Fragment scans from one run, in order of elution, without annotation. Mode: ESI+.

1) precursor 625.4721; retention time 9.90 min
- 393.967 (5)
- 415.968 (4)
- 475.989 (4)
- 477.992 (6)
- 539.999 (9)
- 541.005 (7)
- 622.024 (100)
- 623.025 (48)
- 623.457 (5)
- 625.470 (6)

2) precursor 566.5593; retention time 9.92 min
- 152.158 (2)
- 175.032 (2)
- 179.175 (2)
- 282.287 (2)
- 309.328 (3)
- 310.306 (2)
- 355.076 (2)
- 399.159 (2)
- 439.019 (2)
- 488.437 (2)
- 563.374 (3)
- 563.903 (2)
- 564.549 (4)
- 566.559 (100)

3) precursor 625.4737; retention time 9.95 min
- 393.967 (5)
- 477.985 (4)
- 540.001 (14)
- 558.009 (6)
- 622.024 (100)
- 623.025 (48)
- 625.471 (8)

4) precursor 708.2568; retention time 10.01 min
- 433.117 (6)
- 651.192 (9)
- 653.209 (4)
- 667.229 (100)
- 668.235 (45)
- 668.729 (7)
- 669.227 (52)
- 670.219 (12)
- 671.215 (7)
- 685.240 (6)
- 687.241 (4)

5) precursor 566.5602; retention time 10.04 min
- 176.062 (2)
- 252.264 (2)
- 264.267 (5)
- 265.262 (2)
- 270.275 (2)
- 282.276 (13)
- 284.812 (3)
- 298.304 (3)
- 300.289 (10)
- 301.290 (2)
- 310.310 (3)
- 312.323 (3)
- 550.550 (2)
- 566.561 (100)

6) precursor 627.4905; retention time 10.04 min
- 189.130 (5)
- 233.153 (16)
- 275.154 (6)
- 289.173 (8)
- 308.020 (6)
- 332.226 (25)
- 333.241 (5)
- 334.249 (7)
- 558.482 (8)
- 624.023 (17)
- 625.043 (10)
- 625.472 (60)
- 625.566 (6)
- 627.489 (100)

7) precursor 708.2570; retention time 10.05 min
- 333.030 (4)
- 335.066 (4)
- 383.081 (6)
- 433.108 (5)
- 651.207 (14)
- 652.195 (6)
- 653.206 (8)
- 667.232 (100)
- 667.733 (5)
- 668.234 (36)
- 669.227 (68)
- 670.220 (11)
- 671.209 (6)
- 685.243 (18)

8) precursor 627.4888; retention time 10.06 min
- 175.032 (9)
- 189.119 (10)
- 219.132 (7)
- 233.153 (13)
- 250.143 (6)
- 261.146 (7)
- 332.228 (14)
- 334.244 (8)
- 335.250 (5)
- 364.221 (6)
- 542.003 (7)
- 624.030 (11)
- 625.472 (84)
- 627.489 (100)

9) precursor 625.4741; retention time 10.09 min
- 233.148 (8)
- 332.229 (6)
- 393.965 (5)
- 477.986 (5)
- 540.005 (10)
- 541.004 (6)
- 558.016 (6)
- 622.024 (100)
- 623.025 (44)
- 625.476 (40)

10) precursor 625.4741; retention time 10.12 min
- 393.964 (4)
- 477.985 (7)
- 540.001 (11)
- 558.010 (6)
- 622.023 (100)
- 623.025 (42)
- 625.475 (27)

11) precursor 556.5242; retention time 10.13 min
- 252.263 (21)
- 253.264 (6)
- 264.266 (100)
- 265.270 (14)
- 270.273 (6)
- 282.274 (44)
- 283.281 (9)
- 300.286 (29)
- 301.292 (10)
- 318.299 (6)
- 520.504 (7)
- 538.512 (25)
- 539.521 (5)
- 554.562 (41)

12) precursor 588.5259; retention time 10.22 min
- 252.264 (19)
- 264.265 (100)
- 265.269 (30)
- 266.279 (5)
- 282.275 (24)
- 283.279 (8)
- 348.249 (7)

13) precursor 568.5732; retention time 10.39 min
- 146.011 (1)
- 147.112 (1)
- 176.064 (2)
- 191.016 (1)
- 280.297 (2)
- 282.277 (3)
- 300.285 (3)
- 343.023 (1)
- 457.246 (1)
- 565.316 (1)
- 565.536 (1)
- 565.618 (1)
- 566.569 (6)
- 568.577 (100)

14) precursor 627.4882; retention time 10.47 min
- 124.120 (8)
- 196.007 (7)
- 223.060 (8)
- 233.111 (6)
- 264.265 (17)
- 332.231 (6)
- 332.986 (7)
- 459.290 (8)
- 560.496 (55)
- 561.504 (15)
- 567.446 (5)
- 624.002 (7)
- 625.470 (14)
- 627.492 (100)

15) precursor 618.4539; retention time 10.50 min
- 289.938 (13)
- 290.006 (9)
- 353.958 (11)
- 391.973 (8)
- 393.961 (18)
- 398.968 (8)
- 415.969 (9)
- 457.988 (12)
- 475.991 (17)
- 477.983 (23)
- 540.000 (79)
- 558.006 (31)
- 560.496 (100)
- 561.501 (56)

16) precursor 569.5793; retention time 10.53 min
- 264.267 (4)
- 265.268 (26)
- 266.273 (18)
- 282.274 (4)
- 283.282 (11)
- 287.955 (3)
- 302.282 (3)
- 310.320 (4)
- 333.073 (4)
- 346.812 (4)
- 356.114 (3)
- 566.583 (3)
- 567.557 (4)
- 569.581 (100)

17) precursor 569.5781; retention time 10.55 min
- 144.989 (3)
- 168.027 (3)
- 241.993 (3)
- 264.262 (8)
- 265.268 (7)
- 282.273 (3)
- 364.125 (3)
- 430.017 (4)
- 453.064 (3)
- 511.023 (3)
- 512.977 (3)
- 566.555 (3)
- 567.569 (4)
- 569.578 (100)

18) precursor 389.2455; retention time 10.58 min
- 135.078 (6)
- 157.104 (6)
- 215.131 (5)
- 221.114 (6)
- 256.074 (8)
- 342.197 (5)
- 387.232 (30)
- 389.247 (100)

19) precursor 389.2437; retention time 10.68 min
- 126.064 (5)
- 145.100 (8)
- 184.880 (4)
- 204.095 (6)
- 219.063 (5)
- 224.002 (5)
- 241.218 (5)
- 307.191 (5)
- 331.156 (5)
- 387.232 (27)
- 389.244 (100)

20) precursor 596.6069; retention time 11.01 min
- 156.999 (6)
- 197.077 (6)
- 245.990 (6)
- 270.967 (7)
- 282.975 (5)
- 310.299 (6)
- 311.137 (11)
- 313.160 (5)
- 328.318 (10)
- 355.105 (6)
- 363.240 (7)
- 365.230 (5)
- 429.258 (6)
- 596.606 (100)

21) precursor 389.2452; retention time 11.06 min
- 107.084 (6)
- 118.022 (7)
- 135.001 (7)
- 149.021 (6)
- 255.116 (6)
- 331.205 (10)
- 387.167 (6)
- 387.271 (10)
- 389.243 (100)

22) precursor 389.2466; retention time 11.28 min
- 180.112 (6)
- 219.081 (6)
- 225.991 (7)
- 303.223 (6)
- 315.196 (6)
- 329.160 (6)
- 331.019 (6)
- 333.200 (6)
- 356.079 (7)
- 387.256 (28)
- 389.248 (100)

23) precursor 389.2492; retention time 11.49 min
- 147.917 (7)
- 162.051 (12)
- 170.070 (8)
- 192.075 (7)
- 292.190 (6)
- 387.231 (18)
- 387.263 (29)
- 389.250 (100)

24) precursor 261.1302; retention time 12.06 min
- 121.066 (10)
- 134.087 (4)
- 151.098 (4)
- 152.102 (4)
- 160.095 (5)
- 161.105 (7)
- 164.117 (8)
- 165.116 (6)
- 177.139 (6)
- 186.095 (5)
- 189.090 (9)
- 210.101 (6)
- 214.060 (4)
- 261.129 (100)

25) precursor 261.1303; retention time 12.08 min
- 102.073 (3)
- 109.075 (3)
- 119.083 (6)
- 119.106 (4)
- 147.092 (3)
- 159.080 (4)
- 175.080 (3)
- 189.153 (4)
- 201.099 (5)
- 206.115 (5)
- 220.169 (3)
- 220.874 (3)
- 241.140 (3)
- 261.129 (100)

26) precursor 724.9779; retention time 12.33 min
- 582.009 (8)
- 602.028 (6)
- 663.938 (5)
- 681.960 (15)
- 683.951 (31)
- 685.942 (8)
- 701.963 (100)
- 702.962 (17)
- 703.961 (48)
- 704.963 (9)
- 711.946 (15)
- 713.959 (7)
- 724.984 (7)

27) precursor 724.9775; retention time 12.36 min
- 582.016 (8)
- 602.022 (8)
- 681.953 (10)
- 683.953 (18)
- 685.945 (6)
- 701.961 (100)
- 702.968 (15)
- 703.958 (30)
- 704.961 (5)
- 711.950 (10)
- 724.976 (5)

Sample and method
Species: Mus musculus
MS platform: impact
Sample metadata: method: C18 RP-UHPLC, Bruker Maxis Impact, positive ESI; extract: methanol-water (1:1); health: healthy; material: caecum tissue
Dataset: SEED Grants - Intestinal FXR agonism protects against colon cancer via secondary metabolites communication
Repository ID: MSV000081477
